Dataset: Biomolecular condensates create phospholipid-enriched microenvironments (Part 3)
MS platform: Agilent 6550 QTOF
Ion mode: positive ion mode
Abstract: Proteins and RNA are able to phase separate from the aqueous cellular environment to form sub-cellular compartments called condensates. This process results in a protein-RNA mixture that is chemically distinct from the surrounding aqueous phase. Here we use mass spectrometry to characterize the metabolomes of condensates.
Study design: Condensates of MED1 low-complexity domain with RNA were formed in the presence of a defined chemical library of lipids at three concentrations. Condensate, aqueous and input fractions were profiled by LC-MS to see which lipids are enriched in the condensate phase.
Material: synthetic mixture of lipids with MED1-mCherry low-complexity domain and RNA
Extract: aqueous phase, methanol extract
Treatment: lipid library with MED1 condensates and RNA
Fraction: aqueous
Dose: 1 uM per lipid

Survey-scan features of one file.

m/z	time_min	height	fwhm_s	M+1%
329.246	0.16	1.6e3	10	-
427.357	0.17	1.7e3	11	-
467.415	0.17	1.6e3	10	-
288.250	0.17	1.6e3	10	-
363.325	0.17	1.3e3	5	-
538.550	0.17	9.5e2	6	-
343.258	0.19	1.4e3	8	-
443.392	0.19	1.3e3	7	-
540.464	0.19	1.3e3	5	-
154.124	0.19	1.3e3	13	-
479.445	0.19	1.2e3	26	-
552.499	0.19	1.2e3	8	-
497.474	0.21	1.3e3	9	-
421.364	0.23	1.8e3	9	-
566.550	0.23	1.7e3	19	-
453.398	0.23	1.6e3	6	-
154.089	0.23	1.4e3	9	-
467.447	0.23	1.4e3	9	-
176.093	0.23	1.3e3	8	-
479.482	0.23	1.2e3	14	-
83.085	0.24	1.4e3	9	-
263.200	0.24	1.4e3	17	-
419.316	0.24	1.3e3	7	-
340.253	0.24	9.7e2	11	-
354.305	0.26	2.2e3	23	-
417.289	0.26	1.0e3	6	-
343.302	0.27	2.4e3	27	-
357.354	0.27	1.6e3	16	-
290.197	0.27	1.6e3	22	-
196.137	0.27	1.6e3	11	-
439.351	0.27	1.6e3	19	-
360.239	0.27	1.4e3	7	-
329.323	0.27	1.4e3	19	-
444.330	0.27	1.4e3	10	-
239.237	0.27	1.3e3	11	-
510.452	0.29	1.9e3	26	-
312.219	0.29	1.3e3	6	-
250.181	0.29	1.3e3	15	-
190.144	0.29	1.1e3	9	-
458.420	0.29	1.1e3	15	-
372.239	0.29	1.1e3	7	-
211.096	0.31	1.6e3	17	-
265.179	0.31	1.4e3	5	-
372.345	0.32	2.2e3	15	-
97.101	0.32	1.8e3	9	-
396.389	0.32	1.8e3	20	-
442.422	0.32	1.6e3	8	-
410.367	0.32	1.5e3	11	-
399.400	0.32	1.4e3	21	-
172.104	0.32	1.3e3	11	-
453.367	0.32	1.2e3	12	-
268.233	0.32	1.1e3	13	-
357.279	0.34	1.7e3	12	-
444.367	0.34	1.6e3	20	-
424.381	0.34	1.4e3	25	-
357.240	0.34	1.1e3	8	-
81.069	0.34	1.1e3	6	-
419.314	0.34	1.0e3	12	-
430.317	0.34	1.0e3	8	-
386.253	0.36	1.2e3	12	-
495.441	0.37	1.6e3	8	-
315.307	0.37	1.6e3	14	-
369.272	0.37	1.6e3	22	-
402.284	0.37	1.5e3	12	-
538.482	0.37	1.4e3	16	-
304.211	0.37	1.3e3	12	-
260.223	0.37	1.1e3	9	-
353.268	0.39	1.8e3	16	-
385.310	0.39	1.8e3	19	-
384.278	0.39	1.5e3	5	-
449.436	0.39	1.3e3	11	-
225.220	0.39	1.3e3	17	-
276.181	0.39	1.3e3	16	-
429.375	0.39	1.1e3	9	-
321.241	0.39	1.0e3	8	-
437.358	0.39	1.0e3	11	-
495.476	0.39	9.9e2	13	-
255.266	0.39	9.5e2	11	-
453.399	0.41	1.9e3	11	-
262.166	0.41	1.2e3	9	-
374.253	0.41	1.1e3	12	-
368.357	0.42	1.6e3	13	-
398.291	0.42	1.4e3	14	-
455.389	0.42	1.3e3	9	-
303.234	0.42	1.3e3	22	-
304.247	0.42	1.2e3	9	-
427.392	0.44	1.7e3	10	-
321.278	0.44	1.5e3	19	-
100.076	0.44	1.4e3	6	-
259.207	0.44	1.3e3	12	-
483.458	0.44	1.3e3	22	-
226.185	0.44	1.2e3	13	-
415.360	0.44	1.1e3	21	-
456.438	0.46	1.5e3	7	-
453.430	0.46	1.4e3	12	-
125.060	0.47	1.6e3	14	-
199.097	0.47	1.6e3	11	-
107.085	0.47	1.5e3	8	-
295.190	0.47	1.5e3	16	-
314.198	0.47	1.5e3	7	-
